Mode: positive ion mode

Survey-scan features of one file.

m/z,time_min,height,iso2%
137.962,12.02,8.1e0,-
322.302,12.03,1.9e1,-
112.963,12.03,8.1e0,-
184.988,12.04,3.3e1,-
533.363,12.04,1.2e1,-
455.387,12.04,9.4e0,-
423.340,12.07,3.1e1,-
185.989,12.07,8.1e0,-
114.072,12.07,7.1e0,-
139.991,12.08,3.8e1,-
441.355,12.08,1.6e1,-
411.358,12.08,1.4e1,-
349.295,12.08,1.4e1,-
138.989,12.08,9.6e0,-
130.005,12.08,8.1e0,-
410.349,12.08,4.8e1,-
184.991,12.08,3.8e1,-
498.404,12.08,1.9e1,-
100.014,12.08,1.2e1,-
115.968,12.09,3.1e1,-
313.246,12.09,2.8e1,-
497.357,12.09,2.5e1,-
128.956,12.09,2.2e1,-
140.998,12.09,2.1e1,-
158.964,12.10,4.4e1,-
201.009,12.10,1.5e1,-
113.015,12.11,2.2e1,-
349.308,12.11,2.0e1,-
102.009,12.11,5.1e0,-
111.519,12.12,3.4e1,-
112.516,12.12,2.2e1,-
113.965,12.13,4.5e1,-
371.287,12.13,1.9e1,-
142.961,12.13,1.1e1,-
110.520,12.13,8.1e0,-
165.995,12.14,1.0e1,-
112.967,12.14,9.1e0,-
130.970,12.15,1.9e1,-
145.958,12.15,1.8e1,-
114.016,12.15,8.1e0,-
277.183,12.16,2.3e1,-
337.295,12.16,1.0e1,-
101.507,12.16,9.1e0,-
110.020,12.18,3.7e1,-
144.985,12.18,8.1e0,-
101.013,12.18,7.1e0,-
580.316,12.18,6.1e0,-
182.992,12.19,2.0e1,-
155.006,12.19,1.2e1,-
137.969,12.19,1.1e1,-
138.975,12.19,8.3e0,-
245.877,12.19,7.1e0,-
113.966,12.19,4.4e1,-
415.308,12.20,1.8e1,-
371.280,12.20,1.8e1,-
113.019,12.21,2.2e1,-
128.958,12.21,1.4e1,-
393.320,12.21,6.5e0,-
178.997,12.22,8.1e0,-
101.069,12.23,1.9e1,-
295.234,12.23,7.1e0,-
102.514,12.23,5.1e0,-
115.965,12.24,2.1e1,-
100.014,12.24,1.9e1,-
182.972,12.24,2.7e1,-
124.967,12.24,7.1e0,-
171.992,12.24,7.1e0,-
243.886,12.25,2.1e1,-
223.992,12.25,1.7e1,-
128.954,12.26,1.6e1,-
102.093,12.26,1.0e1,-
282.913,12.28,7.1e0,-
130.965,12.29,1.4e1,-
394.341,12.29,1.1e1,-
143.964,12.30,3.5e1,-
165.994,12.30,1.6e1,-
579.296,12.30,1.8e1,-
380.340,12.30,7.7e0,-
156.995,12.30,6.1e0,-
243.891,12.32,1.9e1,-
142.991,12.32,1.5e1,-
100.957,12.32,5.3e0,-
158.968,12.33,3.7e1,-
144.988,12.33,9.1e0,-
454.382,12.33,8.1e0,-
102.124,12.33,6.1e0,-
101.065,12.35,1.1e1,-
340.365,12.35,1.8e1,-
101.013,12.35,8.3e0,-
111.522,12.36,4.1e1,-
158.965,12.36,3.6e1,-
102.092,12.37,1.0e1,-
100.015,12.38,2.3e1,-
101.508,12.38,1.2e1,-
241.893,12.39,2.4e1,-
128.957,12.39,2.3e1,-
101.968,12.39,8.1e0,-
113.515,12.41,6.0e0,-
184.990,12.42,3.8e1,-
112.519,12.42,1.6e1,-
108.024,12.42,6.1e0,-
556.435,12.42,6.1e0,-
115.968,12.43,2.9e1,-
130.970,12.43,1.5e1,-
140.952,12.43,1.3e1,-
144.988,12.43,1.1e1,-
185.987,12.43,9.1e0,-
111.973,12.44,1.1e1,-
108.963,12.44,8.1e0,-
102.124,12.45,5.8e0,-
101.008,12.46,1.1e1,-
182.972,12.46,3.4e1,-
243.888,12.46,2.1e1,-
158.966,12.47,3.6e1,-
113.015,12.47,2.3e1,-
165.991,12.47,1.5e1,-
101.074,12.47,1.4e1,-
147.959,12.47,6.1e0,-
100.011,12.48,1.8e1,-
117.964,12.48,1.1e1,-
183.969,12.48,9.1e0,-
153.964,12.50,1.0e1,-
130.005,12.50,7.1e0,-
225.001,12.50,6.1e0,-
100.960,12.51,6.1e0,-
340.360,12.52,2.2e1,-
101.960,12.52,5.1e0,-
111.524,12.52,3.6e1,-
145.958,12.52,2.0e1,-
163.994,12.52,8.1e0,-
112.519,12.53,2.7e1,-
335.269,12.53,2.6e1,-
138.982,12.53,1.5e1,-
340.364,12.54,3.3e1,-
512.422,12.54,2.0e1,-
113.515,12.55,7.1e0,-
140.996,12.56,2.5e1,-
140.954,12.56,1.2e1,-
178.997,12.56,1.0e1,-
101.509,12.57,1.1e1,-
102.093,12.57,9.1e0,-
433.232,12.57,6.1e0,-
184.986,12.57,4.4e1,-
223.992,12.57,1.8e1,-
128.951,12.57,1.6e1,-
154.971,12.57,1.5e1,-
111.983,12.57,1.1e1,-
149.026,12.59,3.9e1,-
241.888,12.60,2.9e1,-
186.979,12.61,2.5e1,-
301.144,12.61,1.4e1,-
110.518,12.62,7.1e0,-
184.990,12.65,4.4e1,-
243.890,12.65,2.7e1,-
468.401,12.67,1.9e1,-
101.011,12.67,1.1e1,-
102.126,12.67,7.2e0,-
114.017,12.67,6.7e0,-
473.361,12.68,1.7e1,-
158.012,12.69,9.1e0,-
124.962,12.69,7.1e0,-
142.989,12.70,1.6e1,-
108.961,12.70,7.1e0,-
112.970,12.71,1.1e1,-
111.981,12.71,1.0e1,-
196.001,12.71,8.1e0,-
155.004,12.73,9.5e0,-
452.397,12.73,8.4e0,-
102.091,12.73,8.1e0,-
102.133,12.73,5.1e0,-
113.965,12.74,3.2e1,-
110.517,12.74,7.1e0,-
438.382,12.75,1.1e1,-
163.997,12.76,5.3e0,-
241.888,12.77,2.4e1,-
159.970,12.77,8.5e0,-
102.502,12.77,5.1e0,-
158.006,12.78,9.1e0,-
335.266,12.78,6.1e0,-
424.371,12.79,1.3e1,-
114.016,12.79,8.1e0,-
115.968,12.79,2.8e1,-
158.966,12.80,3.2e1,-
223.990,12.81,1.4e1,-
110.019,12.82,3.8e1,-
100.013,12.82,1.9e1,-
144.988,12.82,9.7e0,-
117.965,12.82,9.0e0,-
429.319,12.83,2.1e1,-
102.130,12.83,8.1e0,-
108.961,12.83,6.1e0,-
102.511,12.83,5.1e0,-
184.988,12.85,4.9e1,-
340.363,12.85,3.0e1,-
124.962,12.85,7.1e0,-
109.523,12.86,9.1e0,-
113.017,12.87,2.5e1,-
335.260,12.87,1.4e1,-
158.005,12.87,1.0e1,-
182.192,12.87,6.1e0,-
174.963,12.88,6.1e0,-
142.991,12.89,2.5e1,-
137.965,12.89,1.4e1,-
102.507,12.89,7.1e0,-
295.902,12.89,6.1e0,-
128.958,12.90,1.5e1,-
363.318,12.91,1.5e1,-
138.980,12.91,1.3e1,-
149.031,12.91,9.1e0,-
201.012,12.91,9.1e0,-
471.266,12.91,6.1e0,-
158.966,12.92,2.6e1,-
140.997,12.93,3.4e1,-
112.977,12.93,6.1e0,-
117.966,12.94,1.3e1,-
101.509,12.95,1.2e1,-
468.390,12.95,1.1e1,-
340.365,12.95,3.1e1,-
115.969,12.95,2.8e1,-
101.070,12.95,1.6e1,-
125.965,12.95,1.1e1,-
256.925,12.95,1.0e1,-
113.967,12.96,3.0e1,-
142.996,12.96,1.6e1,-
156.994,12.96,1.4e1,-
101.070,12.98,1.6e1,-
128.957,12.98,1.0e1,-
178.998,12.98,7.1e0,-
242.897,12.98,7.1e0,-
102.097,12.98,5.1e0,-
341.356,12.99,1.2e1,-
145.957,13.00,1.9e1,-
338.278,13.00,1.8e1,-
130.004,13.01,6.1e0,-
125.970,13.01,1.3e1,-
115.966,13.02,2.6e1,-
565.201,13.02,1.4e1,-
137.965,13.02,1.1e1,-
163.984,13.02,6.1e0,-
141.002,13.03,3.0e1,-
110.978,13.03,5.1e0,-
338.286,13.05,2.5e1,-
492.279,13.05,7.1e0,-
110.521,13.05,5.9e0,-
241.889,13.06,3.0e1,-
142.990,13.07,1.5e1,-
149.027,13.09,8.1e0,-
137.973,13.09,7.1e0,-
110.020,13.10,3.2e1,-
154.975,13.10,2.3e1,-
114.016,13.10,1.0e1,-
144.984,13.10,9.6e0,-
570.478,13.10,9.1e0,-
112.517,13.11,2.4e1,-
340.362,13.11,2.3e1,-
117.962,13.11,1.5e1,-
113.014,13.12,2.5e1,-
101.506,13.12,1.1e1,-
284.905,13.12,8.7e0,-
195.996,13.12,7.1e0,-
242.887,13.12,6.1e0,-
182.969,13.12,3.8e1,-
243.894,13.12,2.9e1,-
245.890,13.12,1.7e1,-
100.961,13.12,8.0e0,-
102.130,13.12,7.1e0,-
223.998,13.14,1.5e1,-
286.904,13.15,8.9e0,-
126.971,13.15,7.1e0,-
137.966,13.17,1.1e1,-
125.968,13.17,9.1e0,-
112.090,13.17,6.1e0,-
145.959,13.18,2.0e1,-
101.011,13.18,1.2e1,-
526.430,13.18,7.1e0,-
115.969,13.19,2.8e1,-
102.035,13.19,6.1e0,-
149.030,13.20,8.1e0,-
100.012,13.21,2.2e1,-
531.404,13.21,1.0e1,-
223.995,13.22,2.3e1,-
165.987,13.22,2.0e1,-
101.074,13.22,1.6e1,-
313.908,13.22,1.1e1,-
128.954,13.23,7.1e0,-
340.358,13.23,1.5e1,-
487.362,13.23,8.3e0,-
102.093,13.24,1.0e1,-
244.892,13.24,8.1e0,-
182.974,13.25,3.0e1,-
149.959,13.25,6.1e0,-
245.886,13.26,1.3e1,-
286.901,13.27,1.0e1,-
112.084,13.27,8.1e0,-
115.965,13.29,2.8e1,-
140.959,13.30,1.4e1,-
526.415,13.30,1.0e1,-
178.989,13.30,7.1e0,-
417.246,13.31,2.7e1,-
153.964,13.31,1.0e1,-
256.933,13.31,1.0e1,-
243.889,13.32,3.5e1,-
113.967,13.32,3.1e1,-
492.173,13.32,6.1e0,-
137.972,13.34,1.2e1,-
145.958,13.34,2.0e1,-
109.519,13.34,6.0e0,-
154.970,13.35,1.9e1,-
100.015,13.35,1.7e1,-
126.969,13.36,7.1e0,-
243.890,13.38,3.2e1,-
435.257,13.38,2.5e1,-
418.255,13.38,7.5e0,-
140.997,13.39,3.8e1,-
185.994,13.39,8.1e0,-
363.819,13.39,6.1e0,-
140.963,13.40,1.4e1,-
145.962,13.41,2.7e1,-
158.966,13.42,1.7e1,-
149.028,13.42,9.1e0,-
186.981,13.44,2.8e1,-
165.984,13.44,1.4e1,-
108.965,13.45,7.2e0,-
100.012,13.46,1.9e1,-
126.970,13.46,8.1e0,-
110.525,13.46,6.1e0,-
144.987,13.47,1.7e1,-
128.955,13.47,1.2e1,-
101.508,13.47,1.1e1,-
101.071,13.48,1.9e1,-
256.923,13.48,9.1e0,-
101.969,13.49,7.1e0,-
158.002,13.49,6.1e0,-
140.999,13.50,3.5e1,-
115.968,13.50,3.0e1,-
111.980,13.50,8.3e0,-
443.336,13.50,1.1e1,-
195.996,13.50,6.1e0,-
101.511,13.51,1.1e1,-
111.116,13.51,6.1e0,-
186.984,13.55,2.7e1,-
145.957,13.55,2.4e1,-
117.965,13.57,1.7e1,-
124.966,13.57,5.2e0,-
304.971,13.58,1.4e1,-
965.567,13.59,1.0e1,-
101.011,13.60,1.3e1,-
142.990,13.61,1.8e1,-
137.970,13.61,1.3e1,-
313.918,13.61,1.1e1,-
702.539,13.61,6.1e0,-
302.988,13.62,3.5e1,-
165.994,13.62,1.8e1,-
114.016,13.62,1.2e1,-
101.076,13.64,1.5e1,-
125.974,13.64,7.1e0,-
182.967,13.65,3.6e1,-
790.615,13.65,8.1e0,-
144.990,13.66,1.8e1,-
101.507,13.66,1.3e1,-
509.302,13.66,1.1e1,-
337.281,13.67,3.0e1,-
542.189,13.67,1.4e1,-
540.560,13.67,5.1e0,-
965.548,13.67,3.1e1,-
102.131,13.67,1.4e1,-
512.222,13.67,6.1e0,-
223.997,13.68,2.0e1,-
117.960,13.68,1.3e1,-
658.517,13.68,8.1e0,-
438.404,13.68,6.1e0,-
117.967,13.69,1.3e1,-
161.977,13.69,6.1e0,-
1021.448,13.70,1.1e1,-
304.979,13.71,2.5e1,-
511.235,13.71,1.5e1,-
641.128,13.71,1.4e1,-
491.282,13.71,1.3e1,-
145.955,13.72,2.4e1,-
245.891,13.72,1.5e1,-
564.534,13.72,6.1e0,-
101.071,13.72,2.0e1,-
271.611,13.72,7.2e0,-
102.097,13.72,5.1e0,-
186.981,13.73,3.3e1,-
291.614,13.73,1.7e1,-
538.205,13.73,1.4e1,-
582.203,13.73,9.0e0,-
182.969,13.74,3.7e1,-
536.195,13.74,2.2e1,-
144.986,13.74,1.1e1,-
536.183,13.75,2.4e1,-
302.982,13.77,4.9e1,-
537.197,13.77,2.9e1,-
834.619,13.77,1.0e1,-
304.982,13.78,2.1e1,-
149.028,13.78,9.1e0,-
711.253,13.78,8.1e0,-
128.957,13.78,7.1e0,-
290.614,13.78,3.1e1,-
